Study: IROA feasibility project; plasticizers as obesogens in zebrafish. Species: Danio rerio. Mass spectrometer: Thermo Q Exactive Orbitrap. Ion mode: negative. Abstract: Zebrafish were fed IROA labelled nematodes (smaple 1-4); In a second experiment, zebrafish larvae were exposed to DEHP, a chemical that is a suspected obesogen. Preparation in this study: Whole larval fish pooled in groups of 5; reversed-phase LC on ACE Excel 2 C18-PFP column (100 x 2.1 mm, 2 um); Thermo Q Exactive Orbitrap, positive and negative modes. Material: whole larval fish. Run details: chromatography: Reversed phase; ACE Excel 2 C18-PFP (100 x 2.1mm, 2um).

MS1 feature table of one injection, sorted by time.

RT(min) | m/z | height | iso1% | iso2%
0.05 | 134.047 | 6.7e4 | - | -
0.06 | 165.041 | 1.5e5 | - | -
0.06 | 165.905 | 1.3e5 | - | -
0.06 | 84.951 | 7.8e4 | - | -
0.06 | 90.009 | 6.5e4 | - | -
0.06 | 162.983 | 3.6e4 | - | -
0.06 | 272.956 | 3.5e4 | - | -
0.06 | 118.992 | 3.3e4 | - | -
0.06 | 211.940 | 2.7e4 | - | -
0.06 | 116.928 | 1.4e5 | - | -
0.06 | 136.863 | 1.3e5 | - | -
0.06 | 125.900 | 1.0e5 | - | -
0.06 | 135.971 | 8.3e4 | - | -
0.06 | 174.865 | 6.5e4 | - | -
0.06 | 129.976 | 4.3e4 | - | -
0.06 | 167.871 | 3.2e4 | - | -
0.06 | 248.960 | 1.5e5 | - | -
0.06 | 121.029 | 1.4e5 | - | -
0.06 | 164.957 | 1.1e5 | - | -
0.06 | 472.835 | 1.1e5 | - | -
0.06 | 104.954 | 8.6e4 | - | -
0.06 | 248.888 | 7.2e4 | - | -
0.06 | 133.910 | 5.3e4 | - | -
0.06 | 140.986 | 5.1e4 | - | -
0.06 | 256.920 | 4.6e4 | - | -
0.06 | 316.874 | 4.5e4 | - | -
0.06 | 316.947 | 4.2e4 | - | -
0.06 | 128.959 | 4.1e4 | - | -
0.06 | 130.875 | 4.1e4 | - | -
0.06 | 257.919 | 3.0e4 | - | -
0.06 | 124.886 | 2.7e4 | - | -
0.06 | 238.931 | 2.5e4 | - | -
0.06 | 89.024 | 2.2e4 | - | -
0.06 | 300.904 | 2.0e4 | - | -
0.07 | 137.024 | 1.7e5 | - | -
0.07 | 476.775 | 1.5e5 | - | -
0.07 | 148.919 | 1.4e5 | - | -
0.07 | 335.861 | 1.4e5 | - | -
0.07 | 376.850 | 1.4e5 | - | -
0.07 | 482.790 | 1.3e5 | - | -
0.07 | 404.845 | 1.3e5 | - | -
0.07 | 152.978 | 1.2e5 | - | -
0.07 | 147.939 | 1.2e5 | - | -
0.07 | 333.858 | 1.1e5 | - | -
0.07 | 203.937 | 1.1e5 | - | -
0.07 | 92.919 | 1.0e5 | - | -
0.07 | 194.924 | 1.0e5 | - | -
0.07 | 318.798 | 9.5e4 | - | -
0.07 | 178.904 | 9.2e4 | - | -
0.07 | 554.720 | 9.2e4 | - | -
0.07 | 340.834 | 8.2e4 | - | -
0.07 | 100.953 | 7.6e4 | - | -
0.07 | 300.832 | 7.5e4 | - | -
0.07 | 324.835 | 6.9e4 | - | -
0.07 | 386.841 | 6.5e4 | - | -
0.07 | 406.791 | 6.3e4 | - | -
0.07 | 280.869 | 6.0e4 | - | -
0.07 | 252.829 | 5.8e4 | - | -
0.07 | 212.916 | 5.7e4 | - | -
0.07 | 99.949 | 5.7e4 | - | -
0.07 | 134.915 | 5.6e4 | - | -
0.07 | 177.900 | 5.5e4 | - | -
0.07 | 207.931 | 5.2e4 | - | -
0.07 | 194.906 | 5.1e4 | - | -
0.07 | 340.855 | 4.9e4 | - | -
0.07 | 312.858 | 4.6e4 | - | -
0.07 | 90.933 | 4.5e4 | - | -
0.07 | 104.929 | 4.0e4 | - | -
0.07 | 185.933 | 4.0e4 | - | -
0.07 | 318.890 | 3.7e4 | - | -
0.07 | 162.933 | 3.7e4 | - | -
0.07 | 378.847 | 3.4e4 | - | -
0.07 | 238.915 | 3.3e4 | - | -
0.07 | 325.834 | 3.1e4 | - | -
0.07 | 198.894 | 2.7e4 | - | -
0.07 | 118.943 | 2.5e4 | - | -
0.07 | 150.916 | 2.3e4 | - | -
0.07 | 137.910 | 2.2e4 | - | -
0.07 | 130.966 | 2.1e4 | - | -
0.07 | 125.036 | 1.3e5 | - | -
0.07 | 111.020 | 1.3e5 | - | -
0.07 | 114.019 | 1.3e5 | - | -
0.07 | 107.025 | 9.7e4 | - | -
0.07 | 116.035 | 9.2e4 | - | -
0.07 | 152.046 | 8.3e4 | - | -
0.07 | 98.024 | 7.9e4 | - | -
0.07 | 231.932 | 7.0e4 | - | -
0.07 | 238.891 | 6.5e4 | - | -
0.07 | 95.025 | 4.5e4 | - | -
0.07 | 186.933 | 3.6e4 | - | -
0.07 | 78.958 | 3.4e4 | - | -
0.07 | 145.931 | 2.6e4 | - | -
0.07 | 98.036 | 2.5e4 | - | -
0.07 | 110.025 | 2.5e4 | - | -
0.07 | 318.871 | 2.4e4 | - | -
0.07 | 100.933 | 2.3e4 | - | -
0.07 | 157.931 | 2.3e4 | - | -
0.07 | 103.920 | 2.3e4 | - | -
0.08 | 144.923 | 1.6e5 | - | -
0.08 | 178.884 | 1.3e5 | - | -
0.08 | 173.926 | 1.2e5 | - | -
0.08 | 124.028 | 8.6e4 | - | -
0.08 | 129.936 | 8.3e4 | - | -
0.08 | 160.918 | 8.2e4 | - | -
0.08 | 102.019 | 7.3e4 | - | -
0.08 | 75.008 | 6.9e4 | - | -
0.08 | 344.880 | 4.6e4 | - | -
0.08 | 256.901 | 3.6e4 | - | -
0.08 | 254.884 | 3.3e4 | - | -
0.08 | 231.895 | 2.6e4 | - | -
0.08 | 202.929 | 2.4e4 | - | -
0.08 | 99.925 | 2.4e4 | - | -
0.08 | 155.010 | 2.3e4 | - | -
0.08 | 168.836 | 2.2e4 | - | -
0.08 | 217.962 | 2.2e4 | - | -
0.08 | 322.898 | 1.5e5 | - | -
0.08 | 171.910 | 1.0e5 | - | -
0.08 | 148.025 | 8.4e4 | - | -
0.08 | 227.900 | 6.5e4 | - | -
0.08 | 229.915 | 5.7e4 | - | -
0.08 | 155.991 | 4.3e4 | - | -
0.08 | 109.986 | 3.1e4 | - | -
0.08 | 219.893 | 2.2e4 | - | -
0.08 | 305.942 | 2.2e4 | - | -
0.08 | 155.915 | 2.1e4 | - | -
0.08 | 89.075 | 1.1e5 | - | -
0.08 | 112.004 | 6.8e4 | - | -
0.08 | 115.999 | 5.0e4 | - | -
0.08 | 199.981 | 4.0e4 | - | -
0.08 | 205.840 | 4.0e4 | - | -
0.08 | 149.009 | 3.9e4 | - | -
0.08 | 255.822 | 3.2e4 | - | -
0.08 | 243.896 | 2.5e4 | - | -
0.09 | 88.901 | 6.8e4 | - | -
0.09 | 115.051 | 4.2e4 | - | -
0.09 | 174.004 | 2.1e4 | - | -
0.10 | 170.941 | 3.9e4 | - | -
0.10 | 207.836 | 3.0e4 | - | -
0.10 | 197.807 | 1.0e5 | - | -
0.10 | 195.811 | 7.7e4 | - | -
0.10 | 199.805 | 5.3e4 | - | -
0.10 | 232.914 | 2.8e4 | - | -
0.10 | 92.928 | 2.6e4 | - | -
0.11 | 166.924 | 6.8e4 | - | -
0.11 | 136.932 | 3.8e4 | - | -
0.11 | 128.035 | 2.8e4 | - | -
0.11 | 146.946 | 1.0e5 | - | -
0.11 | 257.819 | 2.8e4 | - | -
0.11 | 201.015 | 2.3e4 | - | -
0.11 | 94.924 | 2.2e4 | - | -
0.12 | 100.988 | 4.6e4 | - | -
0.12 | 154.898 | 2.8e4 | - | -
0.12 | 80.974 | 4.5e4 | - | -
0.12 | 252.907 | 2.4e4 | - | -
0.12 | 82.971 | 2.6e4 | - | -
0.13 | 115.015 | 2.8e4 | - | -
0.13 | 184.970 | 2.7e4 | - | -
0.13 | 92.025 | 1.3e5 | - | -
0.13 | 87.008 | 3.6e4 | - | -
0.14 | 189.999 | 2.1e4 | - | -
0.15 | 92.025 | 1.3e5 | - | -
0.15 | 132.030 | 1.1e5 | - | -
0.15 | 100.988 | 5.1e4 | - | -
0.15 | 231.955 | 2.2e4 | - | -
0.17 | 92.025 | 1.3e5 | - | -
0.17 | 137.981 | 2.7e4 | - | -
0.18 | 138.031 | 6.6e4 | - | -
0.18 | 127.999 | 2.3e4 | - | -
0.18 | 100.988 | 5.0e4 | - | -
0.19 | 96.960 | 5.9e4 | - | -
0.20 | 101.007 | 3.1e4 | - | -
0.20 | 97.004 | 2.7e4 | - | -
0.21 | 88.965 | 1.2e5 | - | -
0.21 | 88.899 | 9.4e4 | - | -
0.22 | 89.077 | 3.8e4 | - | -
0.23 | 100.988 | 4.9e4 | - | -
0.23 | 89.075 | 1.5e5 | - | -
0.23 | 88.901 | 9.4e4 | - | -
0.23 | 211.981 | 3.4e4 | - | -
0.26 | 92.007 | 6.7e4 | - | -
0.26 | 312.895 | 2.5e4 | - | -
0.26 | 302.899 | 2.1e4 | - | -
0.27 | 89.075 | 1.1e5 | - | -
0.27 | 88.899 | 6.9e4 | - | -
0.28 | 88.901 | 7.0e4 | - | -
0.28 | 100.988 | 5.7e4 | - | -
0.29 | 178.958 | 2.7e4 | - | -
0.30 | 89.010 | 1.3e5 | - | -
0.30 | 178.984 | 7.8e4 | - | -
0.31 | 138.965 | 3.5e4 | - | -
0.33 | 89.024 | 2.9e4 | - | -
0.34 | 89.074 | 1.1e5 | - | -
0.35 | 259.876 | 3.0e4 | - | -
0.36 | 238.877 | 2.2e4 | - | -
0.37 | 100.988 | 5.3e4 | - | -
0.37 | 112.989 | 2.0e4 | - | -
0.37 | 88.902 | 6.7e4 | - | -
0.37 | 92.025 | 4.7e4 | - | -
0.37 | 144.975 | 2.4e4 | - | -
0.38 | 88.899 | 1.5e5 | - | -
0.39 | 224.963 | 3.5e4 | - | -
0.40 | 117.986 | 1.0e5 | - | -
0.40 | 111.973 | 2.5e4 | - | -
0.41 | 89.010 | 1.3e5 | - | -
0.42 | 88.966 | 1.3e5 | - | -
0.42 | 128.980 | 6.7e4 | - | -
0.42 | 100.988 | 5.5e4 | - | -
0.42 | 172.970 | 3.8e4 | - | -
0.43 | 84.990 | 1.2e5 | - | -
0.44 | 196.921 | 5.1e4 | - | -
0.44 | 424.921 | 3.9e4 | - | -
0.45 | 88.901 | 6.2e4 | - | -
0.45 | 312.942 | 1.6e5 | - | -
0.46 | 219.893 | 2.2e4 | - | -
0.46 | 88.966 | 1.2e5 | - | -
0.46 | 201.968 | 7.7e4 | - | -
0.47 | 100.988 | 5.1e4 | - | -
0.47 | 530.879 | 2.1e4 | - | -
0.47 | 186.965 | 7.3e4 | - | -
0.47 | 221.941 | 2.7e4 | - | -
0.47 | 308.915 | 2.1e4 | - | -
0.47 | 418.904 | 9.6e4 | - | -
0.48 | 88.899 | 1.3e5 | - | -
0.48 | 246.944 | 2.9e4 | - | -
0.49 | 89.077 | 6.1e4 | - | -
0.49 | 374.911 | 2.3e4 | - | -
0.49 | 148.954 | 3.7e4 | - | -
0.49 | 100.988 | 5.3e4 | - | -
0.50 | 118.987 | 3.8e4 | - | -
0.50 | 268.953 | 2.5e4 | - | -
0.50 | 246.970 | 2.0e4 | - | -
0.50 | 176.936 | 9.7e4 | - | -
0.50 | 133.014 | 3.4e4 | - | -
0.51 | 208.947 | 2.7e4 | - | -
0.52 | 100.988 | 4.9e4 | - | -
0.52 | 328.907 | 2.5e4 | - | -
0.53 | 89.075 | 1.7e5 | - | -
0.53 | 198.936 | 1.4e5 | - | -
0.54 | 88.901 | 1.0e5 | - | -
0.54 | 88.965 | 1.3e5 | - | -
0.54 | 134.994 | 8.3e4 | - | -
0.54 | 92.025 | 3.6e4 | - | -
0.55 | 100.988 | 5.5e4 | - | -
0.55 | 278.980 | 3.0e4 | - | -
0.55 | 125.873 | 2.1e4 | - | -
0.56 | 230.936 | 9.4e4 | - | -
0.56 | 197.807 | 8.6e4 | - | -
0.56 | 232.974 | 7.7e4 | - | -
0.56 | 314.918 | 6.4e4 | - | -
0.56 | 132.995 | 4.5e4 | - | -
0.56 | 199.805 | 3.8e4 | - | -
0.56 | 270.928 | 3.7e4 | - | -
0.56 | 218.969 | 3.2e4 | - | -
0.56 | 166.933 | 2.8e4 | - | -
0.56 | 209.834 | 2.3e4 | - | -
0.56 | 426.896 | 2.2e4 | - | -
0.56 | 160.842 | 1.5e5 | - | -
0.56 | 148.967 | 1.4e5 | - | -
0.56 | 162.839 | 1.4e5 | - | -
0.56 | 204.957 | 9.8e4 | - | -
0.56 | 195.811 | 8.8e4 | - | -
0.56 | 205.840 | 8.0e4 | - | -
0.56 | 204.980 | 6.2e4 | - | -
0.56 | 207.836 | 6.1e4 | - | -
0.56 | 298.916 | 5.6e4 | - | -
0.56 | 164.963 | 5.0e4 | - | -
0.56 | 164.836 | 4.8e4 | - | -
0.56 | 238.957 | 3.8e4 | - | -
0.56 | 190.941 | 3.3e4 | - | -
0.56 | 210.961 | 2.2e4 | - | -
0.56 | 168.949 | 5.4e4 | - | -
0.56 | 194.989 | 3.6e4 | - | -
0.56 | 222.985 | 3.4e4 | - | -
0.56 | 215.868 | 2.3e4 | - | -
0.57 | 256.955 | 1.6e5 | 8 | -
0.57 | 210.950 | 5.3e4 | - | -
0.57 | 134.988 | 5.3e4 | - | -
0.57 | 252.946 | 5.2e4 | - | -
0.57 | 196.943 | 4.0e4 | - | -
0.57 | 332.898 | 3.4e4 | - | -
0.57 | 420.879 | 3.2e4 | - | -
0.57 | 360.912 | 2.3e4 | - | -
0.57 | 280.940 | 1.1e5 | - | -
0.57 | 236.967 | 5.9e4 | - | -
0.57 | 173.831 | 4.0e4 | - | -
0.57 | 316.922 | 2.1e4 | - | -
0.57 | 264.962 | 9.8e4 | 18 | -
0.57 | 312.929 | 3.8e4 | - | -
0.57 | 217.962 | 3.1e4 | - | -
0.57 | 148.931 | 3.1e4 | - | -
0.57 | 120.955 | 2.1e4 | - | -
0.58 | 308.931 | 3.9e4 | - | -
0.58 | 394.922 | 2.3e4 | - | -
0.58 | 134.875 | 1.4e5 | - | -
0.58 | 89.075 | 1.3e5 | - | -
0.58 | 219.949 | 5.4e4 | - | -
0.58 | 140.868 | 3.8e4 | - | -
0.58 | 147.964 | 3.0e4 | - | -
0.58 | 159.187 | 2.9e4 | - | -
0.58 | 289.963 | 2.8e4 | - | -
0.58 | 294.901 | 2.3e4 | - | -
0.58 | 201.984 | 2.2e4 | - | -
0.58 | 410.899 | 2.1e4 | - | -
0.58 | 324.757 | 2.0e4 | - | -
0.59 | 238.965 | 8.3e4 | - | -
0.59 | 254.942 | 8.2e4 | - | -
0.59 | 470.907 | 6.4e4 | 36 | -
0.59 | 388.939 | 6.2e4 | - | -
0.59 | 305.917 | 6.2e4 | - | -
0.59 | 385.880 | 3.3e4 | - | -
0.59 | 184.858 | 3.2e4 | - | -
0.59 | 377.890 | 3.2e4 | - | -
0.59 | 348.916 | 3.1e4 | - | -
0.59 | 184.958 | 3.1e4 | - | -
0.59 | 350.912 | 3.0e4 | - | -
0.59 | 175.196 | 3.0e4 | - | -
0.59 | 264.942 | 3.0e4 | - | -
0.59 | 112.973 | 2.7e4 | - | -
0.59 | 336.914 | 2.7e4 | - | -
0.59 | 392.868 | 2.6e4 | - | -
0.59 | 442.859 | 2.5e4 | - | -
0.59 | 522.850 | 2.3e4 | - | -
0.59 | 616.839 | 2.2e4 | - | -
0.59 | 444.862 | 2.2e4 | - | -
0.59 | 342.945 | 2.2e4 | - | -
0.59 | 478.871 | 2.1e4 | - | -
0.59 | 430.840 | 2.1e4 | - | -
0.59 | 260.915 | 2.1e4 | - | -
0.59 | 244.964 | 1.6e5 | - | -
0.59 | 278.908 | 1.6e5 | 16 | 46
0.59 | 386.940 | 1.5e5 | - | -
0.59 | 128.967 | 1.3e5 | - | -
0.59 | 264.926 | 9.3e4 | 21 | -
0.59 | 548.853 | 9.0e4 | 22 | -
0.59 | 387.942 | 7.7e4 | - | -
0.59 | 318.943 | 7.7e4 | - | -
0.59 | 245.964 | 5.4e4 | - | -
0.59 | 228.948 | 4.5e4 | - | -
0.59 | 266.960 | 4.4e4 | - | -
0.59 | 518.897 | 4.4e4 | - | -
0.59 | 517.898 | 4.3e4 | - | -
0.59 | 283.897 | 4.3e4 | 53 | -
0.59 | 350.890 | 4.2e4 | - | -
0.59 | 315.934 | 4.0e4 | - | -
0.59 | 293.902 | 3.8e4 | - | -
0.59 | 276.954 | 3.7e4 | - | -
0.59 | 366.903 | 3.6e4 | - | -
0.59 | 382.906 | 3.5e4 | - | -
0.59 | 102.989 | 3.5e4 | - | -
0.59 | 278.924 | 3.5e4 | - | -
0.59 | 275.907 | 3.4e4 | - | -
0.59 | 426.877 | 3.1e4 | - | -
0.59 | 468.888 | 3.0e4 | - | -
0.59 | 268.928 | 2.9e4 | - | -
0.59 | 235.904 | 2.9e4 | - | -
0.59 | 374.393 | 2.8e4 | - | -
0.59 | 174.713 | 2.7e4 | - | -
0.59 | 341.895 | 2.7e4 | - | -
0.59 | 150.953 | 2.7e4 | - | -
0.59 | 211.937 | 2.6e4 | - | -
0.59 | 438.862 | 2.6e4 | - | -
0.59 | 274.879 | 2.6e4 | - | -
0.59 | 277.925 | 2.5e4 | - | -
0.59 | 190.891 | 2.5e4 | - | -
0.59 | 352.931 | 2.5e4 | - | -
0.59 | 385.926 | 2.5e4 | - | -
0.59 | 276.876 | 2.5e4 | - | -
0.59 | 220.924 | 2.4e4 | - | -
0.59 | 430.871 | 2.4e4 | - | -
0.59 | 506.873 | 2.2e4 | - | -
0.59 | 236.930 | 2.2e4 | - | -
0.59 | 314.900 | 2.2e4 | - | -
0.59 | 186.974 | 2.2e4 | - | -
0.59 | 396.917 | 2.1e4 | - | -
0.59 | 504.881 | 2.0e4 | - | -
0.59 | 532.875 | 1.2e5 | 43 | 49
0.59 | 284.905 | 1.1e5 | 19 | -
0.59 | 530.861 | 8.2e4 | 33 | -
0.59 | 398.886 | 7.5e4 | 38 | -
0.59 | 198.923 | 7.3e4 | - | -
0.59 | 227.915 | 7.2e4 | 35 | -
0.59 | 546.838 | 7.2e4 | 26 | -
0.59 | 196.907 | 7.1e4 | - | -
0.59 | 516.897 | 7.1e4 | - | -
0.59 | 328.895 | 6.9e4 | 33 | -
0.59 | 381.881 | 6.5e4 | 34 | -
0.59 | 282.936 | 6.2e4 | - | -
0.59 | 70.998 | 5.3e4 | - | -
0.59 | 376.890 | 4.6e4 | - | -
0.59 | 340.947 | 4.6e4 | - | -
0.59 | 118.966 | 4.5e4 | - | -
0.59 | 392.890 | 4.5e4 | - | -
0.59 | 365.903 | 4.3e4 | - | -
0.59 | 310.918 | 4.3e4 | - | -
0.59 | 514.885 | 4.2e4 | 25 | -
0.59 | 291.886 | 3.8e4 | - | -
0.59 | 320.906 | 3.8e4 | - | -
0.59 | 636.829 | 3.7e4 | - | -
0.59 | 154.914 | 3.6e4 | - | -
0.59 | 321.903 | 3.6e4 | - | -
